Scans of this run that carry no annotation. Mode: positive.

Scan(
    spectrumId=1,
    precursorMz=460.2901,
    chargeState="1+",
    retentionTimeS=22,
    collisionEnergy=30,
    MZ=[88.1120,99.0439,196.2511,119.0853,65.0935],
    int=[1000,446,425,391,354]
)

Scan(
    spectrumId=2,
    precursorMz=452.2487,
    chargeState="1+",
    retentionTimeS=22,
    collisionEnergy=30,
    MZ=[97.0648,316.7319,130.1092,355.4365],
    int=[1000,931,888,811]
)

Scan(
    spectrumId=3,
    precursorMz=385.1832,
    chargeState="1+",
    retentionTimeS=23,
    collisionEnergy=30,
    MZ=[97.0647,123.0416,109.0649,169.0870,179.1036,359.8752],
    int=[1000,825,769,599,500,469]
)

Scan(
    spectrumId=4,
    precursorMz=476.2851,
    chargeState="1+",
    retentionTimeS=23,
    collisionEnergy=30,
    MZ=[88.1120,59.0603,422.8670,229.0141],
    int=[1000,887,544,517]
)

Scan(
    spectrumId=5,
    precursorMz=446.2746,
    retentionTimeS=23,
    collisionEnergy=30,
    MZ=[88.1120,123.0806,72.7412,72.2861,115.0757,139.3224],
    int=[1000,279,249,243,240,202]
)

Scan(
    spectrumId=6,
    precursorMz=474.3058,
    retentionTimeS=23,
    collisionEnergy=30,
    MZ=[88.1120,59.0603,457.6621,99.0436,102.1276,109.8920,269.1460,92.0461],
    int=[1000,771,386,339,328,313,286,269]
)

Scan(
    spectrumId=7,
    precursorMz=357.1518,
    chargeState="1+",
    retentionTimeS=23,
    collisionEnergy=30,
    MZ=[209.0765,88.1121,86.8356,61.5010,57.0050,57.6039,73.1553],
    int=[1000,875,797,783,738,723,710]
)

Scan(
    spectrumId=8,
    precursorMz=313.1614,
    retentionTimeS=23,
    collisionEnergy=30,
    MZ=[313.1631,181.0838,71.0794,123.0820],
    int=[1000,782,487,448]
)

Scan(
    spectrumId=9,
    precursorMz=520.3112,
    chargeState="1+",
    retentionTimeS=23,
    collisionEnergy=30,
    MZ=[88.1121,99.0441,97.0653,367.9185,109.8645],
    int=[1000,780,668,481,451]
)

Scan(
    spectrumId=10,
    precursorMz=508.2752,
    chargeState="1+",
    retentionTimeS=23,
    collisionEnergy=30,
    MZ=[88.1119,391.2290,97.0646],
    int=[1000,902,858]
)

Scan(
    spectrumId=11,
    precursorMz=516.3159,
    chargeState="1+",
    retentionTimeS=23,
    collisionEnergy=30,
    MZ=[88.1119,169.5416,55.7035,117.5010,448.7722,121.9711],
    int=[1000,542,448,437,433,424]
)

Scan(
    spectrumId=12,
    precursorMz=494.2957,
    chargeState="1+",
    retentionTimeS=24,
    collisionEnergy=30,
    MZ=[99.0442,97.0647,102.9285,179.1042],
    int=[1000,777,764,740]
)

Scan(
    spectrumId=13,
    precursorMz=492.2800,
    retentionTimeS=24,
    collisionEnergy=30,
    MZ=[97.0648,59.0604,88.1120,332.2232,415.7687,59.0486,60.0473,93.0693,175.8324],
    int=[1000,974,908,709,672,639,639,629,618]
)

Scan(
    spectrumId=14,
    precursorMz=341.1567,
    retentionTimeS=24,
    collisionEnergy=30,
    MZ=[341.1537,209.0781,154.9464,86.9144,270.1255],
    int=[1000,604,480,454,454]
)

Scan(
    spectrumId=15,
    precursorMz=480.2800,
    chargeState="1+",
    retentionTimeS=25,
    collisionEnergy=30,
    MZ=[101.0599,59.0602,120.1776,195.7186,59.1492,102.6825,99.3365],
    int=[1000,760,705,701,698,688,668]
)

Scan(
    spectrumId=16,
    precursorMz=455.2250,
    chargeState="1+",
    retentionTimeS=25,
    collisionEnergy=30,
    MZ=[59.0603,219.3162,263.4237,117.8134,298.4655,128.5359,82.5676],
    int=[1000,808,736,634,633,616,615]
)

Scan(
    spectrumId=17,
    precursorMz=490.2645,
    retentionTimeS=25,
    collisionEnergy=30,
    MZ=[88.1123,223.8120,200.1355,310.8318,69.0388],
    int=[1000,560,487,476,448]
)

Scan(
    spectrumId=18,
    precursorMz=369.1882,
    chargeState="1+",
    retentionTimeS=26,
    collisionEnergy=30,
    MZ=[80.4781,222.5255,53.9681],
    int=[1000,922,844]
)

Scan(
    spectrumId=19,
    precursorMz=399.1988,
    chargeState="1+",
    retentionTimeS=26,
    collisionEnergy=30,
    MZ=[399.1980,59.0604,138.0668,161.0980,192.0640,310.7271],
    int=[1000,760,556,533,522,511]
)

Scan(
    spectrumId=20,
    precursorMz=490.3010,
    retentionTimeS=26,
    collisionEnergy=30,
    MZ=[88.1122,72.0172,130.1666,271.7033,224.9043],
    int=[1000,457,402,401,367]
)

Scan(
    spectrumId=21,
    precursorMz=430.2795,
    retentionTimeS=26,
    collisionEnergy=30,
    MZ=[88.1118,102.1274,97.0243,57.0484],
    int=[1000,383,295,293]
)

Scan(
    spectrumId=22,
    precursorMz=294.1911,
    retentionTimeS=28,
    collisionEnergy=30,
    MZ=[60.9160,135.8455,130.8317,291.9285,62.9198,187.9992,71.9881,253.9058,163.0364,108.9037],
    int=[1000,971,948,943,928,923,907,905,896,882]
)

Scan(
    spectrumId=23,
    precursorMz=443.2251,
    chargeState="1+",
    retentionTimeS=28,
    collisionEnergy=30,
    MZ=[87.8005,290.6434,123.0798,156.6714,54.9218],
    int=[1000,982,906,890,885]
)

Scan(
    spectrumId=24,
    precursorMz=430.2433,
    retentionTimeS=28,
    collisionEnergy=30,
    MZ=[88.1117,243.1681,87.0087,114.4947,63.3244],
    int=[1000,502,486,478,477]
)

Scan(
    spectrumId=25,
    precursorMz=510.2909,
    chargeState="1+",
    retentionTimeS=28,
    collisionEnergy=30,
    MZ=[279.5892,197.6929,396.4712,385.7549,101.8294,80.7591,418.4136,77.5565,130.6628,71.2577],
    int=[1000,941,926,895,875,871,857,855,850,833]
)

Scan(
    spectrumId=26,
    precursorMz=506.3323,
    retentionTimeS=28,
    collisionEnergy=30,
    MZ=[88.1120,97.0649,99.0444,238.8191,133.1006],
    int=[1000,412,386,315,284]
)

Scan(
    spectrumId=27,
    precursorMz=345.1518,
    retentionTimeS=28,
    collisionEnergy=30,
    MZ=[88.1120,123.0414,78.0361,139.6507],
    int=[1000,869,698,576]
)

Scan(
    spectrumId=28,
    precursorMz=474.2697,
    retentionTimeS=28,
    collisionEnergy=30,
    MZ=[88.1122,123.0804,181.0831,74.9650,329.3005,235.2592,309.2800],
    int=[1000,437,429,386,359,358,347]
)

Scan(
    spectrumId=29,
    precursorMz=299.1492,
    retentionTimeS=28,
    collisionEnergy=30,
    MZ=[58.9539,96.2552,55.9613,91.0678,82.1408,66.1195,104.7916,74.7699],
    int=[1000,938,897,801,781,775,751,750]
)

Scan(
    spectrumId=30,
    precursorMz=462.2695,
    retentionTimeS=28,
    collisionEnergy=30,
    MZ=[88.1119,123.0804,207.9571,428.5160,441.2423],
    int=[1000,492,373,352,331]
)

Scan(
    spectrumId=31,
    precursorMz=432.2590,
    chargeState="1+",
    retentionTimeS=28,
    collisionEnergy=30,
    MZ=[88.1122,123.0794,58.0544,400.1210,139.8173],
    int=[1000,336,293,273,265]
)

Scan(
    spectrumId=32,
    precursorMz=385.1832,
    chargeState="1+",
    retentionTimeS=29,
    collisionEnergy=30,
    MZ=[123.0417,255.1217,109.1010,244.1076,84.9188],
    int=[1000,837,743,671,571]
)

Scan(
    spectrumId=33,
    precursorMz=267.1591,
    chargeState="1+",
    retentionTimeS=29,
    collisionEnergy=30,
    MZ=[82.2575,267.1583],
    int=[1000,903]
)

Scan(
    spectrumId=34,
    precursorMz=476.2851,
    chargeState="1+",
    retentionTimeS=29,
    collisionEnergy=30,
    MZ=[88.1123,59.0606,156.0008,97.0646,123.0800],
    int=[1000,726,697,599,583]
)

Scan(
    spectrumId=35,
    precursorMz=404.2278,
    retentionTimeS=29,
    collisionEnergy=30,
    MZ=[88.1120,97.0643,99.0436,318.7244,373.3726,267.0663,112.1473],
    int=[1000,491,462,357,316,297,295]
)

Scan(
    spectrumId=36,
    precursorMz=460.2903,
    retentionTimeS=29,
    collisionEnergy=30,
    MZ=[88.1121,102.1271,81.9574,320.0952,404.2878,229.7875],
    int=[1000,853,681,676,642,620]
)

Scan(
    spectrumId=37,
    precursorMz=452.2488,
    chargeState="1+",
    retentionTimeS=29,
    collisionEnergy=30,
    MZ=[174.0721,403.8080,105.0794,136.0674],
    int=[1000,938,831,769]
)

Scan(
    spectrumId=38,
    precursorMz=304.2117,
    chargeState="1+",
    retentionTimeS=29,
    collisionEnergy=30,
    MZ=[150.2986,102.9457,109.6393,261.4649,74.4218,225.2971,230.3908,264.6820],
    int=[1000,980,874,873,873,860,858,759]
)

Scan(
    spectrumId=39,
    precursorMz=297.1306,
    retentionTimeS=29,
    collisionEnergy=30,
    MZ=[149.1330,297.1345,103.8894,55.2617,64.1083,70.2710,70.8266,64.1613],
    int=[1000,976,888,878,869,847,841,759]
)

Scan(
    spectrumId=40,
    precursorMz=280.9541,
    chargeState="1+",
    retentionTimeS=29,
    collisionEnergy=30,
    MZ=[104.9922,105.9623,60.0262],
    int=[1000,151,122]
)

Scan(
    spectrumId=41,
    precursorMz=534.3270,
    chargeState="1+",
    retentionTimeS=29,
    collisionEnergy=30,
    MZ=[111.5763,101.9865,76.6276,62.6613,157.9985,472.4247,141.4183],
    int=[1000,738,701,699,696,695,651]
)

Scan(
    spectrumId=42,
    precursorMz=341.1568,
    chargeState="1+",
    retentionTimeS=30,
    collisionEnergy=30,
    MZ=[341.1587,209.0783,123.0807,123.0417,97.0646,192.0935,151.8673,169.0856,151.8495],
    int=[1000,739,509,489,456,443,423,416,382]
)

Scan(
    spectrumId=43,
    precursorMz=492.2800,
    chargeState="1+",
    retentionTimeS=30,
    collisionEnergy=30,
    MZ=[99.0441,88.1123,97.0646,123.0812,144.0709],
    int=[1000,717,618,542,464]
)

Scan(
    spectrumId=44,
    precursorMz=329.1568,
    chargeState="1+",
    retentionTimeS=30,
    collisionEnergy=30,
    MZ=[197.0804,88.1118,109.0644,71.0011],
    int=[1000,780,701,663]
)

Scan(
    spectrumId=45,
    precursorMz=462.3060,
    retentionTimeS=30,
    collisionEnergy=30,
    MZ=[88.1121,97.0647,99.0442,59.0600,67.0039,258.3064],
    int=[1000,597,455,439,429,365]
)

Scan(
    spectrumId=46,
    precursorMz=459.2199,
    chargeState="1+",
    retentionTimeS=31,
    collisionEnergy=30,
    MZ=[59.0604,57.9396,212.0244,197.0778,137.0581,297.6868],
    int=[1000,688,621,606,584,572]
)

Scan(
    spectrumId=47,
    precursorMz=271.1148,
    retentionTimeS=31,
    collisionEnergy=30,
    MZ=[113.0596,117.9077,123.0803,70.4709,79.1555,85.4199,69.5883,77.6763],
    int=[1000,711,710,705,658,648,626,624]
)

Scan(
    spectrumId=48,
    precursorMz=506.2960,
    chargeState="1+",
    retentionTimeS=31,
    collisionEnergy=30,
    MZ=[88.1120,99.0438,124.9194,97.0648],
    int=[1000,374,322,318]
)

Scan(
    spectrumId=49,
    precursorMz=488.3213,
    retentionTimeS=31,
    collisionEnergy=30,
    MZ=[88.1122,365.7842,452.4118,99.0437],
    int=[1000,325,322,317]
)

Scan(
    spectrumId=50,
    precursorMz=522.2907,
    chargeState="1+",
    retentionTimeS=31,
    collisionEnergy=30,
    MZ=[97.0648,131.1667,501.9385,82.9880],
    int=[1000,709,708,651]
)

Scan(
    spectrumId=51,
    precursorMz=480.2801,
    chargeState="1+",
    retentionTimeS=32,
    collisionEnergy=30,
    MZ=[126.5157,69.3797,144.4010,111.3132,148.4277,69.1229],
    int=[1000,950,929,865,848,830]
)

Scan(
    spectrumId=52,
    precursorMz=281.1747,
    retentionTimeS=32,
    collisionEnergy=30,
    MZ=[104.9921,95.0858,78.8692,107.4217,57.5411,59.4796],
    int=[1000,102,100,93,88,81]
)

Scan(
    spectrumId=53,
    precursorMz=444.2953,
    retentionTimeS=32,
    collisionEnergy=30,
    MZ=[88.1119,59.0605,77.7348,182.8499,155.4363,52.3600,74.6600,76.8170,190.3413],
    int=[1000,396,368,346,344,339,332,330,328]
)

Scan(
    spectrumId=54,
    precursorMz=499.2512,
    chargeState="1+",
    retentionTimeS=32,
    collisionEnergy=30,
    MZ=[59.0603,499.2545,440.3527,118.0240,55.9755],
    int=[1000,982,913,910,856]
)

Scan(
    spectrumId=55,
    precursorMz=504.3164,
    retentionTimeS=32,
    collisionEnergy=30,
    MZ=[88.1121,102.1270,157.9315,110.1495],
    int=[1000,377,322,302]
)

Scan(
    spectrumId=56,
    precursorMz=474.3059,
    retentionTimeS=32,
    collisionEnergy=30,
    MZ=[88.1119,328.1823,314.2377,206.0161,165.8320,233.1224,284.2630,195.2280],
    int=[1000,561,460,453,438,418,413,407]
)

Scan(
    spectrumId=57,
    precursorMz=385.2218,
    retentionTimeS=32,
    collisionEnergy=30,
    MZ=[97.0643,123.0419,88.1118,255.1207,79.9412],
    int=[1000,654,602,383,331]
)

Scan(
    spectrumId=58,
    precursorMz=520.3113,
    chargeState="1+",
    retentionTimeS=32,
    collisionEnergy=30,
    MZ=[59.0603,95.0860,97.0648,93.9123,99.0440,428.7003],
    int=[1000,841,785,784,780,736]
)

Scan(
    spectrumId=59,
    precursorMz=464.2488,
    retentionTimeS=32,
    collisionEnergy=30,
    MZ=[326.8661,88.1121,102.1284,101.0603,290.7510],
    int=[1000,959,884,865,731]
)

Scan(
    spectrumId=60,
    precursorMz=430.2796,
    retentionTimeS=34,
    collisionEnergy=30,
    MZ=[88.1119,59.0602,221.8304],
    int=[1000,339,327]
)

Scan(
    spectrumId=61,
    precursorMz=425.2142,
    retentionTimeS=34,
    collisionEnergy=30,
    MZ=[240.2382,79.1176,56.5669,125.5204,57.2036,103.9226],
    int=[1000,999,811,806,803,791]
)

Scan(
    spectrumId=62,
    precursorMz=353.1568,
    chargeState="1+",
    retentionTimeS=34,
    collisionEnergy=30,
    MZ=[123.0803,353.1542,305.1091,244.2784,66.9061,141.1022],
    int=[1000,907,726,616,597,594]
)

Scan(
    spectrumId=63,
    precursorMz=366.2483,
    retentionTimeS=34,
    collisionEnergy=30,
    MZ=[187.1344,97.9000,50.2340,64.7108],
    int=[1000,991,930,921]
)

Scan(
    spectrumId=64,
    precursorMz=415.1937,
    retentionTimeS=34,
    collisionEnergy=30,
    MZ=[119.0859,88.1120,59.0603,402.8405,267.8378,110.8777],
    int=[1000,666,663,653,625,480]
)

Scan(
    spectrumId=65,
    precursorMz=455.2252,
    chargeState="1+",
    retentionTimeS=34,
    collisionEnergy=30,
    MZ=[59.0606,209.0778,432.2480,111.9114],
    int=[1000,817,791,755]
)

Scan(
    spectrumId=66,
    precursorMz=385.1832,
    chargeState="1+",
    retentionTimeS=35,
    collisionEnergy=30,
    MZ=[88.1118,137.0580,97.0647,123.0420,109.0647,83.0587,258.0672],
    int=[1000,879,816,752,711,676,505]
)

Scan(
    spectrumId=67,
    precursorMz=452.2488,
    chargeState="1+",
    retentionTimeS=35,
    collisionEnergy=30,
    MZ=[97.0642,59.9949,51.9446,74.0596,60.9405],
    int=[1000,844,759,749,747]
)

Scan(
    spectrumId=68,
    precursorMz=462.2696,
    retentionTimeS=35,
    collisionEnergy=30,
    MZ=[88.1120,97.0649,111.0807,99.0436,139.9118,59.0606,257.2440],
    int=[1000,562,476,450,445,430,427]
)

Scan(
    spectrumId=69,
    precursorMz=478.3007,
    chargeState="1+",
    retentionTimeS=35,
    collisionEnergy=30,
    MZ=[88.1120,97.0644,374.0380,99.0437,273.0691],
    int=[1000,722,670,625,562]
)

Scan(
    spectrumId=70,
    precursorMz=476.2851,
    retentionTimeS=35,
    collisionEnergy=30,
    MZ=[88.1121,59.0604,318.7043,225.0810],
    int=[1000,795,652,574]
)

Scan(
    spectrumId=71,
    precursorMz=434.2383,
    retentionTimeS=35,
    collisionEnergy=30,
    MZ=[88.1118,115.0763,113.0596,117.9132,97.0643,52.9994,136.8620,145.9561,74.9261],
    int=[1000,642,618,558,522,479,470,452,434]
)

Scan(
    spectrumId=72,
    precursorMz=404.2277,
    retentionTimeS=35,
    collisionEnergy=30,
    MZ=[88.1120,97.0651,99.0435,59.0604,83.8919],
    int=[1000,343,287,285,260]
)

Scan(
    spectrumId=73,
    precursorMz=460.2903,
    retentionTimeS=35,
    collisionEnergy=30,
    MZ=[88.1119,102.1278,140.1144,127.0755,241.1151,136.8448,79.8722],
    int=[1000,833,511,443,426,411,405]
)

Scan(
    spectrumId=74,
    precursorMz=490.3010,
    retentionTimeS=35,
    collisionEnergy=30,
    MZ=[88.1122,99.0433,201.0381,102.8618,68.9383,106.1318],
    int=[1000,353,349,312,310,305]
)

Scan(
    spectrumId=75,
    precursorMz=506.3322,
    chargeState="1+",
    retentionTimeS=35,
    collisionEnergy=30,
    MZ=[88.1120,299.0461,113.0595,132.8219,247.1599,127.1352,170.0870],
    int=[1000,554,514,500,479,479,408]
)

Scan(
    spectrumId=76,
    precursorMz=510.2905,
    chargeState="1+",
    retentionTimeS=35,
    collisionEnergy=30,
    MZ=[74.2543,97.5695,454.8913,57.1578,163.5899,167.7207,60.4049],
    int=[1000,945,911,869,844,830,786]
)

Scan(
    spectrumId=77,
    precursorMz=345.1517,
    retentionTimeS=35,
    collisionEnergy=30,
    MZ=[88.1119,59.0604,123.0801,290.9292],
    int=[1000,559,525,471]
)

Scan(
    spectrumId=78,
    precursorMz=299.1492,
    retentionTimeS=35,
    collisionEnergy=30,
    MZ=[78.8566,170.6648,107.0687,187.6587,117.8859],
    int=[1000,944,851,802,785]
)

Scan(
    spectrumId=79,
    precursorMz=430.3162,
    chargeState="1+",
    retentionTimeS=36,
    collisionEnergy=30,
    MZ=[88.1119,50.0379,222.7838,81.9737,70.0749],
    int=[1000,298,285,278,270]
)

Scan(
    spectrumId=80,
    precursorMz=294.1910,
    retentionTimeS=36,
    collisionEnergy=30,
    MZ=[73.0874,83.9019,50.7977,136.1664,90.1518,141.5940],
    int=[1000,927,841,841,809,797]
)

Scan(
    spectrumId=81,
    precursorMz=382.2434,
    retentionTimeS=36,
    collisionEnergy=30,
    MZ=[88.2475,96.4978,124.6561,102.6013,141.0918],
    int=[1000,947,943,922,836]
)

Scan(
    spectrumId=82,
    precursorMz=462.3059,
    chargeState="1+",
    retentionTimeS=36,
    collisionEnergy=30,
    MZ=[88.1121,97.0647,102.1274,368.4003,239.1680,112.9151],
    int=[1000,406,371,359,347,344]
)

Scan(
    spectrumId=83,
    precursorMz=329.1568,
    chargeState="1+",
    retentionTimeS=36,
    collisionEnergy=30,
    MZ=[197.0781,329.1574,97.0646,123.0821,77.0005,50.9083,242.8782],
    int=[1000,964,908,792,740,693,681]
)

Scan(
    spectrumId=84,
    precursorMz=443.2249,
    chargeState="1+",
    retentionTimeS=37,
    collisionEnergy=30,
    MZ=[88.1123,150.7804,309.5366,66.6008,127.6832,223.2888,198.3359,225.0605,228.2976,296.8437],
    int=[1000,962,879,879,818,801,790,767,761,746]
)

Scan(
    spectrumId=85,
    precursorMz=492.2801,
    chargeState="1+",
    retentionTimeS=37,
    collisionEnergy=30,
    MZ=[88.1122,123.0803,363.1703,74.0960,97.0650,108.9838],
    int=[1000,765,721,591,535,531]
)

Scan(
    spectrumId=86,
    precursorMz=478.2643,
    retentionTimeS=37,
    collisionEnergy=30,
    MZ=[99.0439,88.1118,123.0801,126.1119,255.9693,123.8440,113.0594,99.0140],
    int=[1000,881,842,767,761,720,667,647]
)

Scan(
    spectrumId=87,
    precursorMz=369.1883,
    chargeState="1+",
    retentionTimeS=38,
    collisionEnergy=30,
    MZ=[80.0697,82.9000,111.0800,82.1176],
    int=[1000,947,900,864]
)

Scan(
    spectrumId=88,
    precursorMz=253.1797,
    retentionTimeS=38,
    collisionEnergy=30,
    MZ=[89.0599,109.0645,189.1223,210.2644,235.1711,235.1351,177.1285,140.8966],
    int=[1000,930,895,787,760,745,728,698]
)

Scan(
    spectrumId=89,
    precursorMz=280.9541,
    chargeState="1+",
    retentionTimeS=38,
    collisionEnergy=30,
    MZ=[135.0804,118.0652,166.0725,165.0912,107.0860,119.0856],
    int=[1000,733,715,381,342,295]
)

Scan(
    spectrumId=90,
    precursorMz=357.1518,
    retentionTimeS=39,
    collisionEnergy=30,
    MZ=[89.0596,133.0856,75.0965,88.1120,219.1111,83.0861,357.1542,102.1276,316.7182],
    int=[1000,710,393,393,330,324,318,312,292]
)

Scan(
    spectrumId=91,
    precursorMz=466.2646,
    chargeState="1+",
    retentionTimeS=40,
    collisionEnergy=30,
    MZ=[113.0596,253.1297,88.1117,123.1162],
    int=[1000,990,475,387]
)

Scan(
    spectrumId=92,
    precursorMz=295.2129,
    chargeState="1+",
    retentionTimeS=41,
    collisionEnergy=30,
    MZ=[295.2126,155.1177,133.0649,195.1490,149.0229,247.8639,108.8462],
    int=[1000,112,99,89,53,36,31]
)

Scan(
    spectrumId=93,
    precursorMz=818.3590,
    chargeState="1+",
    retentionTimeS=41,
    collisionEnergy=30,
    MZ=[113.0594,184.0732,173.0964,185.0789,560.9603,293.7914,264.1603,101.9544],
    int=[1000,999,186,72,58,55,53,51]
)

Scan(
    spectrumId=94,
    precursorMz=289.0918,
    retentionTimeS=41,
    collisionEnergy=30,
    MZ=[189.0766,102.1277,102.0919,60.0808,227.1994,134.0559,149.0981],
    int=[1000,728,580,569,488,435,368]
)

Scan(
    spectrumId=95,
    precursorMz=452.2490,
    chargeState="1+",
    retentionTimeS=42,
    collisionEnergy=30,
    MZ=[298.2001,60.0807,102.1281,184.0721,259.7228],
    int=[1000,777,653,389,366]
)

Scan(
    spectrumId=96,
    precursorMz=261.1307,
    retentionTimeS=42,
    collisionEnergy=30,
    MZ=[261.1313,144.0447,102.0903,141.8740],
    int=[1000,30,16,15]
)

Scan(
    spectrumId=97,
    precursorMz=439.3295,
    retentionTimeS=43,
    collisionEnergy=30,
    MZ=[202.1801,75.1932,93.3059,122.1848],
    int=[1000,52,52,45]
)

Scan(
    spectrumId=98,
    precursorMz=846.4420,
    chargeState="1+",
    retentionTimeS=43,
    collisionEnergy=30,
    MZ=[184.0733,119.0852,135.0809,281.1383,214.1657,763.7944,445.6709,415.2097,500.3820,634.1917],
    int=[1000,921,238,117,105,104,102,99,90,88]
)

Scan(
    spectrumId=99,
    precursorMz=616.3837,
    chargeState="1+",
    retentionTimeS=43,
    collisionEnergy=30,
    MZ=[202.1801,167.1434,184.0733,184.1696,202.2033,202.1566,192.0963,157.9391,70.9680,66.9816],
    int=[1000,145,76,70,62,57,34,34,33,32]
)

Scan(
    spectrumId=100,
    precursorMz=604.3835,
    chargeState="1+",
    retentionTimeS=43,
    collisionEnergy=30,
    MZ=[190.1793,184.0731,598.9855,336.3097],
    int=[1000,499,212,169]
)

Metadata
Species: Caenorhabditis elegans
Mass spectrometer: Thermo Orbitrap ID-X Tribrid
Method: positive mode lipidomics, C18
Medium: NGM plates with OP50, 51 mM NaCl
Time: day 1 adult
Material: whole worms (day 1 adults)
Genotype: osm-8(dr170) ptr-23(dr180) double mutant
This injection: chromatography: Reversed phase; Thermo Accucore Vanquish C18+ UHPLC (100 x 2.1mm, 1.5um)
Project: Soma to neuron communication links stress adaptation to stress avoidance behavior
